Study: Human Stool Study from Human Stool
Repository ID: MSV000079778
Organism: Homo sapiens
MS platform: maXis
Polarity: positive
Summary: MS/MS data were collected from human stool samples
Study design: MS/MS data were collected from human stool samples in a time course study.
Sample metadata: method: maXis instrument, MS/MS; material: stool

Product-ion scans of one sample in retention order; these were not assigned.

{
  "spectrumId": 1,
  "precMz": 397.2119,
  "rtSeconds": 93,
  "peaks": {"391.979": 13, "374.292": 13, "352.059": 12, "351.178": 22, "325.728": 11, "305.045": 11, "285.211": 13, "284.085": 11, "273.137": 19, "272.125": 100, "256.929": 11, "247.944": 11, "240.104": 13, "223.038": 11, "215.959": 14, "212.100": 12, "206.110": 11, "181.077": 11, "178.959": 11, "173.060": 11, "171.001": 14, "159.065": 13, "156.021": 10, "136.997": 11, "133.923": 11, "129.000": 11, "115.960": 12, "113.057": 13}
}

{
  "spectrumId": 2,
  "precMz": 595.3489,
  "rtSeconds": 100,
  "peaks": {"595.349": 93, "539.181": 10, "494.049": 13, "480.168": 13, "471.268": 41, "470.266": 87, "428.117": 11, "405.018": 12, "346.194": 19, "345.331": 10, "345.181": 100, "344.175": 25, "340.197": 12, "335.178": 10, "334.993": 11, "327.161": 10, "292.979": 11, "253.956": 11, "253.776": 10, "201.130": 10, "188.107": 10, "185.997": 10, "180.100": 18, "166.085": 14, "136.073": 19, "129.102": 24, "126.092": 11, "103.067": 10}
}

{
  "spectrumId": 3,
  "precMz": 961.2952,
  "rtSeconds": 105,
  "peaks": {"830.194": 13, "800.482": 18, "741.340": 16, "705.412": 14, "600.868": 15, "580.986": 13, "537.056": 15, "500.152": 15, "490.205": 18, "477.218": 18, "443.126": 13, "400.188": 14, "365.180": 15, "344.155": 16, "328.264": 16, "328.173": 14, "302.137": 14, "272.248": 13, "245.049": 13, "214.111": 13, "204.089": 19, "173.083": 14, "169.131": 15, "159.089": 29, "136.075": 100, "132.087": 13, "120.104": 15, "102.056": 18}
}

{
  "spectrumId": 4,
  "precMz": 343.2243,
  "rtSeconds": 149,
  "peaks": {"343.226": 100, "341.206": 16, "339.402": 9, "325.278": 10, "325.065": 10, "302.220": 10, "299.163": 10, "290.040": 9, "284.156": 8, "275.920": 9, "267.224": 8, "203.170": 9, "202.873": 8, "200.105": 10, "198.878": 8, "184.998": 10, "184.977": 10, "181.123": 10, "178.086": 9, "173.105": 10, "163.102": 10, "157.118": 8, "153.903": 15, "149.991": 9, "135.074": 9, "131.082": 8, "127.969": 8, "95.086": 8}
}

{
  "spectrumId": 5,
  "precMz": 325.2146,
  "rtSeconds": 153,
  "peaks": {"325.214": 100, "323.227": 5, "323.183": 5, "309.108": 6, "304.169": 7, "290.941": 7, "287.170": 6, "277.187": 6, "262.211": 6, "261.893": 6, "253.270": 6, "245.193": 6, "220.901": 6, "217.857": 6, "199.151": 6, "185.126": 5, "180.113": 6, "177.191": 5, "174.875": 5, "167.153": 6, "158.069": 7, "156.979": 5, "152.934": 6, "135.127": 6, "134.098": 5, "122.053": 6, "121.100": 6, "50.955": 6}
}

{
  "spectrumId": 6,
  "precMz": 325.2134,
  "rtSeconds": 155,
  "peaks": {"325.213": 100, "323.200": 17, "310.297": 11, "293.861": 10, "286.234": 8, "283.162": 11, "263.048": 8, "260.954": 9, "257.045": 9, "233.899": 9, "233.164": 9, "229.193": 10, "227.033": 11, "218.126": 10, "218.053": 12, "213.995": 9, "202.870": 8, "198.875": 8, "191.175": 9, "189.004": 9, "185.992": 19, "166.973": 9, "160.986": 8, "136.009": 9, "131.000": 9, "123.118": 9, "110.109": 9, "93.071": 9}
}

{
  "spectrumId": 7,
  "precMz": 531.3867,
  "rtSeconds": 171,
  "peaks": {"531.387": 100, "528.448": 8, "510.697": 8, "475.284": 10, "432.003": 8, "367.113": 9, "356.096": 10, "329.240": 14, "319.901": 8, "314.974": 8, "301.218": 9, "291.232": 9, "287.132": 8, "260.944": 8, "260.004": 8, "249.123": 8, "247.205": 9, "234.109": 10, "233.917": 8, "232.097": 8, "224.016": 9, "223.148": 8, "215.188": 10, "204.060": 8, "172.011": 9, "158.960": 10, "156.961": 8, "138.077": 9}
}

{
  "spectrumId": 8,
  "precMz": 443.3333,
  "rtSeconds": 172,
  "peaks": {"443.332": 100, "441.298": 5, "342.102": 4, "327.229": 4, "313.068": 4, "304.039": 4, "289.116": 4, "287.782": 5, "281.147": 4, "271.244": 4, "267.102": 4, "263.093": 5, "247.100": 6, "243.045": 4, "241.888": 4, "238.073": 4, "237.117": 4, "217.064": 4, "185.011": 5, "184.887": 6, "181.047": 4, "172.105": 5, "170.988": 4, "165.067": 4, "158.957": 5, "157.083": 4, "128.955": 4, "101.071": 4}
}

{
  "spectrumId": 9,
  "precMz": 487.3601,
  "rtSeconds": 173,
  "peaks": {"487.358": 100, "467.249": 8, "415.210": 8, "405.185": 8, "368.680": 8, "351.251": 15, "346.231": 8, "337.175": 10, "327.232": 26, "314.008": 11, "309.096": 9, "278.849": 8, "277.185": 8, "266.278": 9, "265.957": 8, "261.152": 10, "227.046": 8, "211.148": 9, "209.074": 8, "194.116": 12, "190.022": 8, "185.012": 9, "173.073": 8, "171.105": 8, "169.044": 8, "167.001": 8, "146.960": 9, "93.067": 8}
}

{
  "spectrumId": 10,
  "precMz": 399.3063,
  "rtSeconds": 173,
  "peaks": {"399.307": 100, "380.316": 10, "343.253": 7, "339.222": 9, "300.077": 7, "285.225": 6, "264.264": 7, "252.055": 8, "241.162": 8, "227.136": 6, "200.082": 7, "199.079": 10, "196.073": 7, "195.956": 7, "191.103": 14, "191.046": 7, "183.048": 6, "182.028": 7, "176.976": 6, "167.999": 6, "165.166": 8, "164.159": 7, "153.048": 7, "152.970": 8, "147.110": 6, "144.996": 7, "117.955": 6, "78.007": 7}
}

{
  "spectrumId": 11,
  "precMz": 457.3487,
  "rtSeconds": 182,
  "peaks": {"457.349": 100, "455.444": 11, "455.264": 8, "455.135": 10, "421.111": 7, "399.360": 8, "343.215": 7, "334.905": 7, "319.737": 6, "311.288": 7, "284.819": 7, "266.956": 7, "228.846": 7, "218.039": 8, "215.028": 7, "190.897": 9, "184.891": 13, "176.049": 11, "169.960": 7, "169.036": 7, "154.995": 9, "148.986": 7, "148.088": 7, "132.057": 9, "132.004": 6, "116.981": 9, "100.953": 7, "90.014": 6}
}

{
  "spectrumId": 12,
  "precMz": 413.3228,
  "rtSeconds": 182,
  "peaks": {"413.320": 100, "411.292": 10, "371.163": 23, "370.195": 9, "361.143": 8, "348.369": 11, "334.806": 9, "333.146": 9, "320.170": 8, "306.248": 11, "303.201": 13, "302.139": 11, "286.808": 9, "256.884": 8, "240.098": 11, "238.005": 8, "230.069": 9, "226.100": 9, "221.994": 12, "219.140": 8, "213.024": 9, "196.898": 8, "174.961": 12, "152.030": 9, "148.078": 10, "116.979": 9, "95.087": 10, "90.981": 8}
}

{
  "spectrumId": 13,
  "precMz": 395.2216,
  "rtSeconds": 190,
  "peaks": {"331.226": 28, "331.176": 62, "313.165": 57, "311.127": 28, "243.086": 32, "241.077": 25, "209.079": 25, "199.024": 34, "199.001": 60, "195.064": 27, "191.017": 28, "189.003": 88, "187.023": 51, "185.011": 95, "177.004": 32, "176.983": 46, "174.991": 86, "173.008": 85, "170.993": 100, "167.033": 34, "160.993": 53, "158.993": 51, "155.032": 42, "153.021": 33, "143.007": 27, "131.000": 32, "116.975": 41, "98.963": 41}
}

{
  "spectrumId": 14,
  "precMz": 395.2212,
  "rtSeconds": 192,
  "peaks": {"315.163": 28, "313.165": 36, "229.053": 23, "213.040": 21, "199.025": 43, "191.011": 23, "189.005": 59, "187.982": 24, "187.026": 43, "186.986": 28, "185.008": 32, "185.003": 30, "184.988": 49, "181.052": 27, "179.002": 22, "177.020": 25, "174.990": 100, "173.010": 61, "170.995": 69, "167.036": 29, "158.992": 48, "156.979": 26, "145.017": 47, "142.999": 30, "130.996": 31, "116.984": 34, "116.970": 20, "115.962": 23}
}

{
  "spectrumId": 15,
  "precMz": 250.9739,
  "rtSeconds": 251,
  "peaks": {"228.024": 10, "210.953": 11, "206.980": 16, "203.941": 13, "202.895": 11, "201.861": 9, "197.934": 10, "194.942": 10, "192.905": 12, "191.984": 12, "180.065": 9, "180.009": 10, "177.861": 9, "174.999": 11, "174.902": 15, "170.913": 10, "167.917": 10, "156.929": 10, "152.942": 10, "146.985": 10, "141.986": 10, "133.969": 43, "116.994": 10, "115.960": 100, "114.963": 10, "99.988": 10, "98.987": 10, "91.078": 13}
}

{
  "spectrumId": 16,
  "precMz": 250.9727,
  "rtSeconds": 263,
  "peaks": {"229.090": 11, "217.079": 12, "207.920": 11, "205.939": 11, "205.041": 13, "203.926": 18, "201.005": 12, "188.969": 13, "181.929": 16, "180.941": 14, "170.960": 13, "169.910": 15, "165.118": 12, "163.905": 12, "162.050": 13, "161.062": 11, "160.007": 12, "152.968": 11, "137.963": 11, "136.939": 15, "133.970": 41, "133.002": 13, "117.996": 11, "115.960": 100, "113.968": 30, "97.990": 22, "93.974": 13, "91.057": 12}
}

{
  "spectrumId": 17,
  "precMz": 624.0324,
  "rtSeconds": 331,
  "peaks": {"624.032": 5, "622.030": 100, "620.465": 3, "558.010": 7, "541.074": 5, "541.017": 6, "540.003": 14, "494.008": 4, "477.989": 14, "476.006": 6, "455.981": 7, "427.335": 3, "416.077": 3, "413.985": 4, "393.971": 7, "391.970": 4, "374.327": 4, "329.959": 5, "309.939": 3, "307.948": 4, "295.156": 3, "273.072": 4, "272.926": 3, "249.986": 3, "247.131": 4, "193.117": 3, "176.981": 3, "103.008": 3}
}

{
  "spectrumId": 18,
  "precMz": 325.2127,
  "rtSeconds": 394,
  "peaks": {"325.212": 100, "323.196": 9, "323.158": 10, "307.233": 9, "286.307": 8, "279.112": 9, "265.096": 9, "261.889": 13, "258.167": 11, "246.913": 9, "220.870": 8, "211.935": 8, "205.152": 8, "202.878": 9, "197.032": 8, "195.123": 11, "181.077": 12, "180.106": 8, "176.997": 8, "173.032": 10, "168.009": 11, "150.834": 8, "141.087": 10, "140.991": 8, "139.961": 10, "137.060": 9, "135.950": 12, "95.081": 9}
}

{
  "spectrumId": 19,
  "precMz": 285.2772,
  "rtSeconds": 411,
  "peaks": {"268.299": 21, "259.196": 21, "224.996": 21, "217.165": 22, "215.136": 25, "209.126": 22, "202.126": 30, "201.054": 100, "200.102": 21, "195.903": 21, "177.084": 21, "173.130": 24, "172.042": 21, "171.109": 37, "171.045": 24, "168.001": 21, "159.083": 40, "157.110": 25, "155.089": 21, "147.113": 27, "136.048": 21, "135.078": 21, "134.102": 36, "130.084": 24, "121.098": 36, "117.955": 22, "117.068": 35, "109.097": 42}
}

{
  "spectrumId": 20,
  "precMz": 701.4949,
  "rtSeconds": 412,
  "peaks": {"627.217": 6, "578.328": 6, "531.651": 6, "429.190": 5, "402.123": 6, "389.167": 7, "375.236": 10, "374.232": 14, "373.232": 100, "373.113": 6, "371.258": 14, "371.202": 7, "371.170": 8, "356.224": 5, "331.009": 6, "329.236": 10, "328.234": 14, "327.225": 75, "327.165": 6, "325.284": 5, "325.208": 13, "297.240": 6, "256.178": 6, "254.831": 5, "228.206": 5, "184.075": 6, "143.118": 7, "108.085": 6}
}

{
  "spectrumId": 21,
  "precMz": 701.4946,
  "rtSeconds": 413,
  "peaks": {"698.559": 11, "582.418": 11, "534.070": 12, "485.326": 12, "473.138": 14, "411.315": 10, "377.268": 10, "375.090": 12, "374.236": 17, "373.233": 100, "371.174": 31, "352.257": 10, "343.261": 12, "328.306": 14, "328.232": 33, "327.228": 97, "325.196": 16, "324.303": 11, "314.065": 14, "298.698": 13, "282.289": 13, "243.083": 13, "204.086": 14, "195.197": 12, "183.003": 11, "148.003": 13, "136.152": 10, "121.102": 11}
}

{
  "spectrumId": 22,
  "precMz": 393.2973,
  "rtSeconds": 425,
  "peaks": {"391.273": 13, "391.224": 10, "327.221": 10, "314.093": 12, "281.181": 10, "274.097": 10, "267.083": 11, "255.136": 11, "242.083": 12, "224.016": 13, "219.010": 10, "213.053": 10, "199.026": 12, "191.021": 11, "187.033": 13, "185.007": 13, "174.988": 18, "172.987": 11, "170.995": 10, "168.084": 10, "159.003": 14, "158.014": 13, "156.976": 12, "154.004": 9, "150.027": 19, "149.021": 100, "116.971": 11, "98.972": 11}
}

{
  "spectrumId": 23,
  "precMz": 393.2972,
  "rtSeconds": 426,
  "peaks": {"393.294": 24, "349.235": 16, "331.174": 16, "331.133": 12, "315.165": 15, "313.167": 12, "309.135": 12, "272.129": 13, "242.767": 12, "229.184": 14, "213.050": 19, "209.077": 14, "189.002": 16, "185.012": 14, "181.055": 21, "174.988": 17, "173.006": 28, "170.993": 16, "158.997": 34, "156.981": 16, "153.020": 12, "150.026": 12, "149.024": 100, "146.024": 11, "139.111": 13, "131.013": 17, "98.963": 17, "92.967": 12}
}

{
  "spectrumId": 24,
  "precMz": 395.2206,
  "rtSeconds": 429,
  "peaks": {"331.183": 38, "213.038": 33, "199.023": 41, "199.003": 46, "195.067": 31, "189.006": 78, "187.023": 42, "187.008": 30, "185.009": 32, "184.987": 37, "181.052": 41, "176.983": 41, "174.986": 89, "173.009": 100, "170.995": 61, "169.055": 28, "169.029": 37, "167.015": 53, "158.995": 92, "155.037": 33, "153.019": 59, "141.021": 31, "130.997": 35, "128.983": 29, "116.985": 69, "116.969": 28, "98.975": 32, "98.962": 34}
}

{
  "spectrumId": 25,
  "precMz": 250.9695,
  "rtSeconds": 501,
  "peaks": {"236.153": 12, "229.954": 11, "228.981": 11, "226.899": 11, "205.860": 13, "189.113": 12, "179.142": 12, "177.915": 12, "174.895": 10, "169.996": 11, "169.056": 12, "168.925": 14, "163.030": 11, "162.994": 11, "155.889": 14, "152.949": 12, "149.098": 11, "141.983": 10, "133.970": 37, "131.929": 11, "130.077": 13, "126.035": 11, "117.996": 14, "115.959": 100, "114.918": 12, "97.996": 11, "94.951": 11, "91.056": 13}
}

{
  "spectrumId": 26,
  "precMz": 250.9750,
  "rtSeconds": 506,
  "peaks": {"227.963": 11, "226.953": 11, "207.926": 15, "204.887": 13, "203.937": 11, "192.942": 11, "192.871": 13, "185.932": 11, "185.842": 10, "181.918": 10, "181.047": 11, "177.920": 12, "174.990": 10, "170.956": 18, "167.914": 10, "166.942": 11, "162.979": 11, "154.990": 10, "152.950": 10, "150.078": 15, "149.902": 19, "133.969": 24, "128.930": 10, "115.999": 10, "115.960": 100, "114.964": 10, "100.987": 11, "91.053": 10}
}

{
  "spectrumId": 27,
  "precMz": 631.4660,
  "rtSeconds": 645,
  "peaks": {"611.137": 3, "604.037": 3, "526.115": 3, "507.050": 3, "495.011": 3, "456.195": 3, "363.113": 3, "345.274": 3, "345.152": 3, "343.218": 3, "335.130": 4, "329.240": 10, "328.229": 30, "327.227": 100, "326.208": 5, "312.200": 3, "311.242": 3, "311.203": 3, "308.876": 3, "285.282": 3, "258.831": 3, "233.033": 3, "230.192": 3, "164.832": 4, "130.084": 3, "126.095": 3, "123.127": 3, "51.980": 3}
}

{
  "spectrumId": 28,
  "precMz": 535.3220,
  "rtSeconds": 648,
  "peaks": {"535.322": 100, "532.378": 11, "506.866": 12, "492.952": 13, "489.375": 10, "417.208": 11, "412.019": 9, "409.167": 10, "407.966": 10, "390.115": 9, "373.255": 13, "361.033": 10, "327.244": 9, "315.175": 10, "306.199": 12, "286.932": 9, "283.759": 10, "279.181": 11, "277.067": 11, "255.106": 10, "244.094": 11, "230.141": 10, "224.057": 11, "214.113": 12, "171.000": 9, "170.009": 9, "127.100": 9, "97.027": 13}
}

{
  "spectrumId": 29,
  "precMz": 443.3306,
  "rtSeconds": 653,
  "peaks": {"443.336": 100, "441.291": 10, "425.749": 9, "408.123": 11, "378.882": 12, "374.241": 14, "373.270": 12, "368.416": 11, "353.167": 9, "350.182": 10, "345.148": 9, "325.072": 11, "324.871": 10, "305.284": 10, "287.202": 12, "283.083": 9, "261.120": 10, "244.084": 12, "237.009": 9, "229.162": 11, "227.030": 11, "219.999": 12, "192.127": 10, "185.007": 12, "157.145": 9, "156.981": 10, "140.065": 11, "116.990": 9}
}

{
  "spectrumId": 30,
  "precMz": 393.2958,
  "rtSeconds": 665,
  "peaks": {"391.235": 12, "347.186": 12, "233.968": 14, "212.013": 11, "203.014": 20, "201.047": 21, "199.023": 13, "189.005": 19, "185.046": 12, "182.046": 13, "174.989": 17, "173.039": 12, "173.012": 20, "169.067": 14, "169.044": 12, "167.030": 13, "157.014": 13, "155.005": 14, "153.011": 13, "151.029": 13, "150.021": 12, "149.022": 100, "148.979": 14, "132.998": 13, "126.963": 15, "121.034": 12, "119.104": 12, "95.039": 12}
}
